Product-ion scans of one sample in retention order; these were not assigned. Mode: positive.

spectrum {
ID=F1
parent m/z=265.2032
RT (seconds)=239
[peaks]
112.115; 3
198.156; 16
206.171; 4
207.162; 7
214.169; 5
235.175; 17
244.179; 42
245.185; 3
256.198; 7
265.203; 100
}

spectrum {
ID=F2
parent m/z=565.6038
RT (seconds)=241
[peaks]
102.055; 5
129.103; 49
213.087; 9
226.119; 8
240.135; 10
244.129; 7
262.142; 6
344.129; 6
409.209; 7
565.604; 100
}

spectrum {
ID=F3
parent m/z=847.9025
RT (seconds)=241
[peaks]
129.103; 36
226.119; 26
240.137; 7
244.128; 18
262.140; 8
337.152; 6
355.160; 8
838.895; 6
839.376; 6
847.904; 100
}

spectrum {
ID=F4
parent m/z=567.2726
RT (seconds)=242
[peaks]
129.103; 27
130.106; 5
213.087; 7
226.121; 13
240.134; 10
244.127; 11
258.147; 5
262.138; 7
344.128; 6
565.604; 100
}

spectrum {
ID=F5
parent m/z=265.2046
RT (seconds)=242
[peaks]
159.118; 2
198.156; 15
206.172; 5
207.162; 7
214.169; 3
235.175; 11
244.181; 39
245.182; 2
256.199; 4
265.205; 100
}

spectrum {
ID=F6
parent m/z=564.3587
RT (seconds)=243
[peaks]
102.052; 22
129.103; 100
185.091; 22
209.093; 20
213.086; 25
226.119; 31
240.134; 25
244.132; 19
262.143; 35
409.210; 20
}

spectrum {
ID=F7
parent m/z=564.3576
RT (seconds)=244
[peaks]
104.055; 30
120.083; 27
129.103; 100
185.095; 41
213.088; 36
226.119; 26
240.138; 39
253.125; 28
344.131; 34
559.931; 25
}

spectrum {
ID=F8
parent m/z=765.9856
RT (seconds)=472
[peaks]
104.106; 18
184.073; 10
341.293; 5
459.246; 41
460.249; 10
461.257; 6
518.321; 100
519.322; 31
520.321; 8
627.530; 7
}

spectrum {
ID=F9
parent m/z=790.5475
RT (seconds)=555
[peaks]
158.966; 7
164.008; 10
184.075; 100
185.079; 7
605.547; 20
606.551; 8
649.524; 8
786.592; 9
787.603; 14
790.538; 19
}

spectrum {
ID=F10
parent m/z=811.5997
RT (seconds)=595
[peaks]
124.998; 7
146.981; 8
184.074; 100
185.078; 10
207.996; 6
629.554; 3
807.573; 6
808.576; 8
809.579; 4
811.605; 11
}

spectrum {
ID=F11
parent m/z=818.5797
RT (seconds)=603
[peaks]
146.981; 33
184.073; 100
185.076; 10
635.514; 11
636.508; 9
757.505; 9
815.670; 10
816.584; 24
816.689; 8
818.575; 25
}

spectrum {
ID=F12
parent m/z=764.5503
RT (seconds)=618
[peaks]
125.002; 3
146.982; 7
184.074; 100
185.078; 5
577.516; 4
627.532; 3
760.573; 4
761.586; 6
762.585; 3
764.557; 4
}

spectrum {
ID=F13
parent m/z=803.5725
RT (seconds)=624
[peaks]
146.985; 47
184.072; 100
601.525; 17
602.530; 13
623.499; 41
624.507; 21
747.497; 35
748.492; 22
790.584; 17
803.573; 16
}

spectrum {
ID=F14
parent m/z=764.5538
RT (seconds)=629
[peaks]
125.001; 2
146.982; 7
184.074; 100
185.076; 7
279.263; 2
585.492; 2
742.533; 2
760.579; 4
761.580; 4
764.554; 6
}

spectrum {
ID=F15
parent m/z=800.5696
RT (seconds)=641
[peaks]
125.002; 6
146.983; 8
184.074; 100
185.077; 6
186.079; 8
790.555; 5
792.599; 4
796.609; 33
797.621; 25
798.626; 11
}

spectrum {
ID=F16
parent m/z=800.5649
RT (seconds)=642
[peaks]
146.983; 7
184.074; 100
185.076; 16
186.080; 6
613.519; 5
790.585; 5
796.616; 21
797.616; 20
798.628; 13
800.561; 5
}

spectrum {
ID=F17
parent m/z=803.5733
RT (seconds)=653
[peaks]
109.104; 11
146.981; 65
184.073; 100
185.078; 13
601.522; 23
602.519; 10
623.499; 29
624.503; 19
747.478; 10
803.572; 13
}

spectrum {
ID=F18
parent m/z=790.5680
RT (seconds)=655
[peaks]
146.982; 9
184.074; 100
603.530; 7
605.544; 5
607.502; 4
731.495; 6
786.592; 4
787.595; 3
788.593; 4
790.568; 23
}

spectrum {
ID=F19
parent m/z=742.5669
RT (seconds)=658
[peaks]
125.000; 3
146.982; 6
184.074; 100
185.076; 4
538.499; 2
603.533; 7
604.537; 6
605.550; 2
740.553; 8
742.568; 25
}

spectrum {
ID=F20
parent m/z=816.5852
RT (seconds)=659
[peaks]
146.982; 16
184.073; 100
185.078; 12
633.514; 14
634.524; 9
812.611; 16
813.634; 9
813.684; 16
814.679; 15
816.580; 64
}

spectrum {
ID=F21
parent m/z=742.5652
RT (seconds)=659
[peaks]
125.001; 5
146.982; 7
184.074; 100
185.079; 6
603.530; 11
604.536; 8
605.549; 3
681.484; 5
740.550; 12
742.568; 24
}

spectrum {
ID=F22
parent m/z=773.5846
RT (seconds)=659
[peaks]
125.000; 4
146.983; 3
184.074; 100
185.076; 12
186.078; 3
629.546; 1
769.588; 6
770.592; 6
771.597; 3
773.584; 16
}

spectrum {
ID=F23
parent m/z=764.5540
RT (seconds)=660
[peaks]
125.002; 4
146.982; 11
184.074; 100
185.074; 6
279.267; 5
577.514; 5
760.573; 5
761.584; 7
762.591; 5
764.560; 10
}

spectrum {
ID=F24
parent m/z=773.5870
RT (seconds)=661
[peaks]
125.000; 3
146.982; 2
184.074; 100
185.076; 8
186.080; 3
769.587; 4
770.580; 6
771.605; 2
773.588; 14
}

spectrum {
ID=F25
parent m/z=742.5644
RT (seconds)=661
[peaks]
146.981; 5
164.010; 2
184.074; 100
185.077; 4
247.245; 3
308.291; 2
603.539; 13
604.539; 8
740.555; 13
742.562; 19
}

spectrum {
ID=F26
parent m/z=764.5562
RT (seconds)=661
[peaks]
124.999; 9
146.981; 13
164.003; 5
184.074; 100
185.077; 7
585.492; 6
760.576; 6
761.592; 7
762.591; 6
764.555; 8
}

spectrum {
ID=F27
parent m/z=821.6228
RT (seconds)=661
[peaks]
146.983; 11
184.073; 100
185.078; 5
570.511; 5
635.543; 6
753.591; 7
817.589; 14
818.595; 21
819.605; 11
821.624; 9
}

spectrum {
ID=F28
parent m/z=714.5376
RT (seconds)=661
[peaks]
124.996; 4
184.073; 100
378.905; 4
577.511; 12
714.534; 7
}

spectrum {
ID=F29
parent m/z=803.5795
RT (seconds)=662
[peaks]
124.997; 9
146.984; 44
184.074; 100
185.080; 16
601.516; 8
623.500; 24
768.576; 8
794.619; 11
801.669; 11
803.568; 20
}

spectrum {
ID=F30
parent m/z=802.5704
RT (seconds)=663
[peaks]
125.004; 8
146.983; 29
184.074; 100
185.072; 14
623.498; 7
794.565; 9
798.600; 10
799.601; 10
800.617; 15
802.574; 17
}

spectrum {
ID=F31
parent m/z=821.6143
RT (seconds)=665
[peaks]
125.005; 5
146.980; 19
184.073; 100
185.074; 14
635.529; 5
759.531; 7
817.595; 12
818.593; 21
819.589; 10
821.615; 15
}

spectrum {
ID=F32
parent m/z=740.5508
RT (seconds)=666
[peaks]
125.000; 5
146.980; 7
184.074; 100
185.077; 4
339.285; 2
537.483; 2
603.533; 10
736.559; 3
738.534; 3
740.554; 14
}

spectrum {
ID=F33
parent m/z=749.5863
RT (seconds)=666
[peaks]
184.074; 100
185.076; 10
186.074; 3
389.305; 2
604.544; 2
605.553; 3
745.585; 5
746.573; 20
747.571; 15
749.585; 9
}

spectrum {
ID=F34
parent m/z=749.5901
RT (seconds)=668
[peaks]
184.074; 100
185.077; 11
186.081; 4
389.305; 7
513.310; 2
605.535; 2
745.590; 9
746.573; 27
747.577; 19
749.586; 9
}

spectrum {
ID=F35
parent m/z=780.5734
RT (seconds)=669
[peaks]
125.000; 7
146.981; 6
184.074; 100
185.077; 6
389.301; 3
575.507; 3
638.552; 3
776.596; 3
778.578; 4
780.574; 16
}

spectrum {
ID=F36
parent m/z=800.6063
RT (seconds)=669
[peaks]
125.000; 8
146.983; 6
184.074; 100
185.078; 12
652.598; 3
766.566; 4
796.612; 12
797.615; 23
798.594; 16
800.606; 6
}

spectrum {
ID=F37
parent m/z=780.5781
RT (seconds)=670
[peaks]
125.005; 4
146.981; 7
184.074; 100
185.075; 5
389.298; 4
720.556; 2
721.562; 2
766.567; 2
778.566; 3
780.582; 14
}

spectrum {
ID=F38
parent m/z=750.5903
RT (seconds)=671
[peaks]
146.982; 5
184.073; 100
185.076; 12
186.080; 6
364.259; 6
389.303; 7
570.517; 7
746.575; 20
747.571; 20
748.581; 22
}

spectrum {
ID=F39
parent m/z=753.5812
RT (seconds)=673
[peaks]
146.983; 88
184.074; 100
364.263; 21
389.303; 37
551.503; 59
570.519; 21
571.512; 18
573.489; 32
750.603; 23
753.580; 64
}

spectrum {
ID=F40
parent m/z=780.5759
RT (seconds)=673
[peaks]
125.000; 4
146.982; 12
184.075; 100
185.075; 7
389.307; 3
597.478; 2
742.566; 2
756.551; 3
778.579; 3
780.578; 16
}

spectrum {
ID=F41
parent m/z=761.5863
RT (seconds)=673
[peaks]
125.000; 6
146.982; 8
184.074; 100
185.078; 10
577.520; 4
734.568; 3
757.549; 4
758.568; 17
759.571; 15
761.584; 13
}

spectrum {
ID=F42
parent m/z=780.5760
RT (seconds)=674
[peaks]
125.000; 5
146.982; 11
184.074; 100
185.077; 5
389.298; 4
597.488; 2
734.576; 3
756.551; 3
778.561; 2
780.570; 11
}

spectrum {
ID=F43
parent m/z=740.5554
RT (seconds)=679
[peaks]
146.982; 8
184.075; 100
185.077; 14
186.080; 10
603.534; 10
734.570; 5
736.577; 28
737.578; 16
738.576; 7
740.562; 8
}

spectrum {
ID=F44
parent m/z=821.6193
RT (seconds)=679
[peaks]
146.983; 19
184.075; 100
185.076; 7
756.550; 14
810.608; 9
811.600; 8
817.589; 6
818.594; 14
819.598; 9
821.625; 14
}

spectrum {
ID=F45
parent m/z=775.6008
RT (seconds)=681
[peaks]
124.998; 6
184.073; 100
185.075; 8
186.076; 3
756.546; 4
760.591; 2
771.597; 3
772.583; 12
773.591; 9
775.598; 11
}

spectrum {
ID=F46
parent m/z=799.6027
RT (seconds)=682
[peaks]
125.000; 5
146.980; 5
184.074; 100
185.075; 6
757.552; 6
782.559; 5
795.608; 7
796.616; 19
797.621; 12
799.606; 7
}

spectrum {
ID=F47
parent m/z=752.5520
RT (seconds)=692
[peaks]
146.982; 90
184.073; 100
185.075; 19
294.313; 23
361.272; 92
392.291; 41
551.498; 38
573.485; 24
611.534; 18
752.551; 57
}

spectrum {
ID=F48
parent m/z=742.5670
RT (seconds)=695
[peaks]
146.981; 6
184.074; 100
185.076; 4
573.478; 3
603.535; 9
604.529; 5
605.540; 2
734.568; 11
735.569; 4
742.563; 6
}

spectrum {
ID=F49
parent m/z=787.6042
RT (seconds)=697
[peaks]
146.983; 11
184.074; 100
185.076; 11
335.255; 4
605.543; 5
756.552; 4
783.572; 14
784.585; 14
785.584; 6
787.602; 14
}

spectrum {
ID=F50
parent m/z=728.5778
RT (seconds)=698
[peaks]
124.998; 10
184.073; 100
185.076; 5
711.548; 3
725.492; 3
725.568; 3
726.496; 4
728.588; 11
}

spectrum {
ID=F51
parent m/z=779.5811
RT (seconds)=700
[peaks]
146.981; 100
184.073; 98
265.248; 10
441.237; 12
577.515; 42
578.522; 11
599.496; 27
723.488; 18
756.544; 10
779.573; 11
}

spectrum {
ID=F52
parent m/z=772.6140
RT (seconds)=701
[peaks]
146.983; 17
184.075; 100
185.078; 6
756.556; 8
760.585; 6
761.591; 4
768.589; 6
769.598; 5
770.603; 11
772.619; 9
}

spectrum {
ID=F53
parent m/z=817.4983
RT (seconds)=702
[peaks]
146.980; 13
184.075; 100
185.078; 8
337.277; 15
629.547; 11
813.616; 10
813.691; 9
814.682; 9
815.694; 12
817.494; 12
}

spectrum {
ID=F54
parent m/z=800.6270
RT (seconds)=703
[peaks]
125.002; 9
146.984; 14
184.074; 100
185.076; 13
760.579; 8
782.571; 14
796.625; 16
797.555; 10
797.625; 9
798.612; 14
}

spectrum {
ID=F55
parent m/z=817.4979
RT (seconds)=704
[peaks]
184.073; 100
185.075; 15
337.277; 18
338.276; 13
481.236; 11
629.553; 10
813.617; 11
814.677; 14
815.691; 11
817.499; 28
}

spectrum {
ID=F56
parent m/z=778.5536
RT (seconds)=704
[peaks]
146.982; 50
184.074; 100
185.077; 9
577.523; 19
599.495; 13
723.491; 11
774.545; 11
775.552; 9
776.584; 11
778.549; 15
}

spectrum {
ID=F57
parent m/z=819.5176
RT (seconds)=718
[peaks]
184.074; 100
339.290; 71
340.296; 24
341.296; 16
361.278; 25
362.280; 22
459.249; 17
481.237; 27
760.588; 14
819.516; 68
}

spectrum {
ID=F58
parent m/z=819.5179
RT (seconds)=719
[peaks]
120.966; 15
184.075; 100
339.289; 70
340.295; 52
361.273; 19
362.277; 25
363.279; 17
459.247; 24
481.234; 41
819.517; 64
}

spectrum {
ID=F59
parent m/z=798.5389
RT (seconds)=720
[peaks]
146.983; 7
184.074; 100
185.078; 8
339.291; 13
340.291; 6
361.274; 9
782.559; 9
794.604; 7
796.517; 7
796.617; 19
}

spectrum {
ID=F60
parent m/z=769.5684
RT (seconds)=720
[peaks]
146.982; 13
184.075; 100
195.006; 8
311.259; 10
313.275; 7
339.290; 8
599.507; 9
756.554; 10
760.585; 21
761.588; 10
}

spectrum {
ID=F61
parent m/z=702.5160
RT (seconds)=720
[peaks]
184.074; 100
185.077; 6
186.076; 8
223.062; 5
313.274; 5
339.294; 19
340.296; 7
355.073; 6
364.260; 6
372.104; 5
}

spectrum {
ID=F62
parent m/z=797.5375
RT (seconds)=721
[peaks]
146.983; 8
184.075; 100
195.003; 8
339.291; 14
340.289; 7
361.276; 5
760.580; 9
782.570; 6
794.615; 9
795.617; 10
}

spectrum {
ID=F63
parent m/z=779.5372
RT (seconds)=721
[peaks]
124.999; 9
146.983; 83
184.075; 100
185.077; 15
239.238; 10
387.291; 9
577.520; 38
599.507; 18
600.511; 11
723.500; 13
}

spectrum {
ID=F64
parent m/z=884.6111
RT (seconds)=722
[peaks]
184.077; 7
283.022; 9
601.516; 5
602.526; 6
605.533; 4
817.486; 4
884.611; 100
}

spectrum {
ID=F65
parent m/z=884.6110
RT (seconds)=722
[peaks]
146.982; 7
184.072; 7
283.020; 16
284.023; 4
603.524; 5
605.546; 4
611.538; 5
760.598; 4
817.491; 6
884.613; 100
}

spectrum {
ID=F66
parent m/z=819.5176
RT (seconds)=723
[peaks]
146.984; 17
184.075; 100
195.004; 40
339.288; 29
340.295; 22
361.277; 19
362.279; 16
481.239; 17
817.500; 56
819.513; 53
}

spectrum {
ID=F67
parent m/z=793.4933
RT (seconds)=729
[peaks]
184.073; 79
195.003; 34
313.271; 14
337.272; 100
338.276; 22
339.287; 95
340.291; 19
600.502; 15
737.513; 15
793.492; 31
}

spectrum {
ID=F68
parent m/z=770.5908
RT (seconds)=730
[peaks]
146.981; 9
184.073; 100
185.076; 10
337.273; 14
339.287; 14
599.498; 13
756.545; 8
760.580; 25
761.587; 13
770.600; 8
}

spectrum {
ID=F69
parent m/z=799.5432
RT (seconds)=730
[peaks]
146.980; 10
184.072; 100
185.076; 8
194.999; 9
459.242; 11
782.566; 9
795.510; 9
796.517; 21
796.616; 16
797.618; 12
}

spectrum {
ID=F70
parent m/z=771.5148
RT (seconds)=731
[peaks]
125.000; 5
146.982; 17
184.074; 100
185.076; 7
339.287; 5
599.499; 6
600.504; 6
756.550; 6
760.578; 12
761.585; 9
}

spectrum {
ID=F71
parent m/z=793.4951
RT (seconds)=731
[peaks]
184.074; 100
195.002; 44
337.273; 77
338.278; 29
339.288; 98
459.248; 17
600.504; 22
601.506; 18
737.505; 18
793.496; 39
}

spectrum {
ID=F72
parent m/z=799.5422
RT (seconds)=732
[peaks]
146.984; 9
184.073; 100
185.078; 8
339.289; 8
459.243; 11
782.579; 9
795.505; 15
795.603; 14
796.520; 11
796.615; 23
}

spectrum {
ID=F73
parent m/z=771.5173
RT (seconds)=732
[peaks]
125.000; 5
146.982; 13
184.075; 100
185.076; 6
339.288; 6
577.521; 5
756.547; 4
760.586; 10
768.586; 5
769.501; 4
}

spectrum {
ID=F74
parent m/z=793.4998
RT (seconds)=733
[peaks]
184.074; 100
195.003; 24
337.273; 32
339.289; 38
340.292; 11
457.235; 11
601.511; 15
605.547; 11
737.511; 11
793.499; 31
}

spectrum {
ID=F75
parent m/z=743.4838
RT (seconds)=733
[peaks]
146.982; 4
184.074; 100
185.077; 6
195.003; 18
549.487; 8
550.492; 10
551.497; 9
603.522; 3
734.567; 4
743.482; 35
}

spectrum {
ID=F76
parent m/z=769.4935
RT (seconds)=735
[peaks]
146.981; 18
184.073; 100
185.075; 8
195.002; 18
576.504; 14
577.509; 10
756.546; 10
760.582; 25
761.586; 8
769.496; 19
}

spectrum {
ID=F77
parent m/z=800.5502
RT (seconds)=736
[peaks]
125.001; 8
146.981; 9
184.072; 100
185.077; 12
363.289; 8
364.289; 7
796.616; 7
797.611; 8
798.632; 12
800.551; 5
}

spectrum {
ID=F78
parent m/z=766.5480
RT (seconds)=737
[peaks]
146.982; 10
184.073; 100
185.075; 32
186.076; 12
195.003; 13
575.499; 87
576.506; 47
577.509; 15
762.588; 38
763.589; 26
}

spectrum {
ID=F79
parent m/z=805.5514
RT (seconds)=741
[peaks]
124.999; 8
146.982; 22
184.075; 100
185.076; 6
623.510; 6
624.565; 8
625.531; 11
782.564; 10
802.541; 8
805.563; 10
}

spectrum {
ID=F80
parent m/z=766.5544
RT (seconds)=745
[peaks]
184.075; 100
185.078; 28
186.079; 16
313.276; 39
339.291; 31
575.507; 76
576.507; 34
623.508; 16
762.596; 42
763.599; 18
}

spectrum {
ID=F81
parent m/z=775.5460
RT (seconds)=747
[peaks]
125.000; 5
146.980; 5
184.074; 100
185.078; 8
339.288; 29
340.294; 8
761.584; 5
772.524; 5
772.620; 15
773.618; 7
}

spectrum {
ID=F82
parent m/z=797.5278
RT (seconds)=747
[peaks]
184.073; 100
195.003; 19
339.289; 60
340.292; 39
361.268; 9
459.249; 16
794.486; 8
794.604; 10
795.511; 19
797.530; 37
}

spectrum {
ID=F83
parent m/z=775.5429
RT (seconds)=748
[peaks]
184.073; 100
185.074; 11
339.287; 62
340.290; 8
760.585; 9
761.590; 9
772.515; 8
772.615; 18
773.513; 7
773.617; 20
}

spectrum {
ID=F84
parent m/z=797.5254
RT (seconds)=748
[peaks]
184.072; 100
195.001; 21
339.287; 72
340.290; 50
341.292; 17
459.242; 28
794.596; 18
795.507; 19
795.603; 11
797.526; 55
}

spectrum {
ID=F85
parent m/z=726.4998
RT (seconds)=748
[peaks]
146.981; 16
184.073; 100
339.286; 21
390.279; 13
521.450; 8
522.441; 10
537.480; 8
543.433; 10
724.523; 20
726.500; 57
}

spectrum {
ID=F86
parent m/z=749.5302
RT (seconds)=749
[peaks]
124.999; 4
184.073; 100
185.077; 6
186.076; 3
313.273; 17
314.274; 6
339.289; 37
340.290; 13
746.601; 16
747.604; 11
}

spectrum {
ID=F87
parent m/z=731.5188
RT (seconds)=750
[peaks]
125.000; 3
184.074; 100
185.076; 3
339.288; 3
728.518; 1
729.525; 1
}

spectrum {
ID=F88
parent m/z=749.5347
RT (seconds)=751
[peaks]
184.075; 100
185.078; 15
311.255; 7
313.273; 36
339.290; 42
340.295; 10
563.510; 8
746.516; 8
746.604; 29
747.612; 22
}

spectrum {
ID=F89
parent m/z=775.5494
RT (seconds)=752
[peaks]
146.983; 12
184.074; 100
185.076; 7
186.079; 6
339.290; 77
340.293; 17
771.520; 8
772.519; 12
772.623; 23
773.633; 18
}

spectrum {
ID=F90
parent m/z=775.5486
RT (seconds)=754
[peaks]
125.001; 7
146.982; 6
184.074; 98
185.077; 7
339.289; 100
340.293; 20
771.502; 11
772.524; 10
772.623; 20
773.625; 11
}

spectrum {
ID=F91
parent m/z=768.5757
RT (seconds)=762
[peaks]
146.982; 15
184.073; 100
185.075; 12
313.271; 40
339.287; 45
340.293; 11
433.227; 9
756.547; 15
760.581; 16
761.590; 12
}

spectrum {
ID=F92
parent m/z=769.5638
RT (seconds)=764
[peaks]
146.981; 10
184.074; 100
185.077; 12
313.271; 18
339.290; 17
577.525; 8
629.542; 13
756.549; 7
760.579; 14
761.590; 12
}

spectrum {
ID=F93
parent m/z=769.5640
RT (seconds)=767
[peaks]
146.980; 11
184.074; 100
185.074; 7
313.272; 11
339.290; 8
577.516; 9
578.513; 7
756.553; 9
760.584; 12
761.586; 10
}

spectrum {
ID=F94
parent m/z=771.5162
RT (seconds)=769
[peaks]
146.982; 8
184.075; 100
185.075; 8
195.004; 65
339.287; 16
577.517; 13
578.523; 20
579.524; 10
760.587; 13
771.517; 60
}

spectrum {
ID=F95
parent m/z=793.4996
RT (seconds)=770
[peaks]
146.982; 18
184.075; 82
198.975; 50
337.271; 17
339.291; 100
340.292; 23
341.305; 15
603.534; 15
739.530; 18
793.500; 56
}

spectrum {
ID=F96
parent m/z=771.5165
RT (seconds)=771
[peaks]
146.984; 10
184.074; 83
195.004; 100
339.290; 11
577.519; 28
578.523; 54
579.527; 28
756.553; 8
760.585; 10
771.516; 96
}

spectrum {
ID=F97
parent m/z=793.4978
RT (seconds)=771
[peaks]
184.074; 79
198.974; 42
337.274; 16
339.290; 100
340.292; 30
341.303; 16
603.532; 14
739.530; 16
782.562; 22
793.500; 76
}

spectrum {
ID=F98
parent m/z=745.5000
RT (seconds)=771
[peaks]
184.074; 100
185.077; 7
195.002; 21
361.273; 8
388.271; 7
551.517; 6
552.508; 12
553.512; 10
577.518; 10
745.499; 27
}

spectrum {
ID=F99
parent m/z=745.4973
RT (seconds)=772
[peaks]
184.073; 100
185.077; 12
195.004; 30
361.270; 11
551.506; 7
552.505; 12
553.508; 8
577.521; 17
704.520; 6
745.496; 32
}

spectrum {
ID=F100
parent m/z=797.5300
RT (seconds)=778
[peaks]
146.980; 14
184.073; 100
195.003; 55
198.975; 29
604.537; 22
605.538; 19
793.494; 19
794.496; 18
794.603; 14
797.528; 57
}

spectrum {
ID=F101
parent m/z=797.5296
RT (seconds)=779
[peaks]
146.984; 23
184.074; 100
195.003; 99
198.976; 27
604.538; 32
605.544; 25
793.500; 31
794.500; 31
794.600; 18
797.530; 67
}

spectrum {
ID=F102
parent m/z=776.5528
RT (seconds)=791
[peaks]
125.001; 3
146.984; 5
184.075; 100
195.003; 6
339.287; 4
414.281; 3
595.472; 3
603.535; 4
773.525; 4
774.552; 3
}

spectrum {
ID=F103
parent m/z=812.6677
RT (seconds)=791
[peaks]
125.001; 7
146.983; 15
184.074; 100
185.078; 5
625.520; 8
627.538; 6
808.591; 9
809.584; 13
810.601; 26
812.658; 7
}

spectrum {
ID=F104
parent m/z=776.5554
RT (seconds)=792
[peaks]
146.982; 10
184.075; 100
195.006; 7
339.287; 4
603.542; 9
772.519; 8
772.622; 6
773.526; 8
773.616; 6
776.563; 8
}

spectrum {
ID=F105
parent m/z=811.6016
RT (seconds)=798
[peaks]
146.982; 26
184.074; 100
185.077; 7
605.550; 5
625.519; 7
627.519; 8
807.585; 8
808.582; 19
809.587; 18
811.599; 22
}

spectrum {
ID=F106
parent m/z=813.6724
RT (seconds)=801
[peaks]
125.001; 7
146.980; 8
184.073; 100
185.075; 10
198.969; 6
627.523; 6
810.594; 23
811.599; 18
811.661; 14
813.665; 14
}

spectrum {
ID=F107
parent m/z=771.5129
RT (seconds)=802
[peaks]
146.982; 18
184.073; 100
195.003; 60
577.525; 10
578.522; 32
579.522; 12
629.547; 9
760.585; 8
761.582; 11
771.511; 52
}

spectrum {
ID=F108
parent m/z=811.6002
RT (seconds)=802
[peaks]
124.999; 7
146.981; 33
184.074; 100
185.075; 9
625.513; 7
627.523; 9
807.569; 12
808.579; 35
809.582; 25
811.603; 23
}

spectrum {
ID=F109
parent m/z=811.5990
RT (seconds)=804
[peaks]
125.003; 4
146.982; 15
184.073; 100
185.076; 10
603.538; 5
627.529; 5
807.572; 10
808.579; 27
809.583; 13
811.601; 16
}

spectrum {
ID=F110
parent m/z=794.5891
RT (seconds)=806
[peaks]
146.981; 12
184.072; 21
195.002; 25
339.286; 32
341.303; 14
603.531; 100
604.533; 45
605.543; 12
655.556; 11
794.595; 12
}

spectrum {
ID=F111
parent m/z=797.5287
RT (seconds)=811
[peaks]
146.982; 12
184.073; 100
195.003; 52
339.289; 51
340.291; 13
341.302; 26
461.262; 15
604.539; 12
794.604; 15
797.521; 18
}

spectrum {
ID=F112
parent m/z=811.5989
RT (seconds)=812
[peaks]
125.000; 5
146.983; 16
184.073; 100
185.076; 10
264.267; 5
792.666; 5
807.570; 10
808.580; 24
809.585; 19
811.597; 17
}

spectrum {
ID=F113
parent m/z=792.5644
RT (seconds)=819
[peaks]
184.074; 100
185.076; 11
339.290; 23
341.304; 11
603.532; 20
604.533; 7
788.609; 19
789.523; 7
789.615; 25
790.622; 9
}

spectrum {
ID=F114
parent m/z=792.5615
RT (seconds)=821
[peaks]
184.073; 100
185.076; 12
339.287; 23
341.302; 11
603.532; 24
788.519; 12
788.616; 24
789.518; 10
789.614; 26
790.614; 14
}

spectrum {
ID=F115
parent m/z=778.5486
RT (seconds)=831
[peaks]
146.983; 33
184.075; 100
339.288; 34
340.294; 9
341.305; 23
342.315; 10
577.519; 11
591.539; 22
592.541; 14
741.543; 10
}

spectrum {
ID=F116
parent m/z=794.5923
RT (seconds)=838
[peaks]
146.983; 16
184.074; 100
339.288; 64
341.305; 58
603.533; 34
741.539; 26
782.568; 18
792.494; 18
792.557; 18
794.604; 20
}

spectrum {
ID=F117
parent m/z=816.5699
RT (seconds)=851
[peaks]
146.981; 18
184.073; 100
185.076; 13
200.950; 10
207.998; 16
812.553; 11
813.548; 16
813.676; 11
814.535; 19
814.665; 9
}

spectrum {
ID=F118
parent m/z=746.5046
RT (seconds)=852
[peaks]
120.966; 14
164.009; 13
184.073; 66
200.950; 16
226.950; 10
279.266; 10
463.215; 12
472.900; 18
605.479; 11
746.504; 100
}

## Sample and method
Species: Homo sapiens
MS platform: maXis
Preparation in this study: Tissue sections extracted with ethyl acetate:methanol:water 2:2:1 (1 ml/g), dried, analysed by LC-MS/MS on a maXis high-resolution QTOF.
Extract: ethyl acetate:methanol:water 2:2:1
Material: lung tissue
Clinical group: cystic fibrosis
Data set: Cystic Fibrosis Human lung tissue
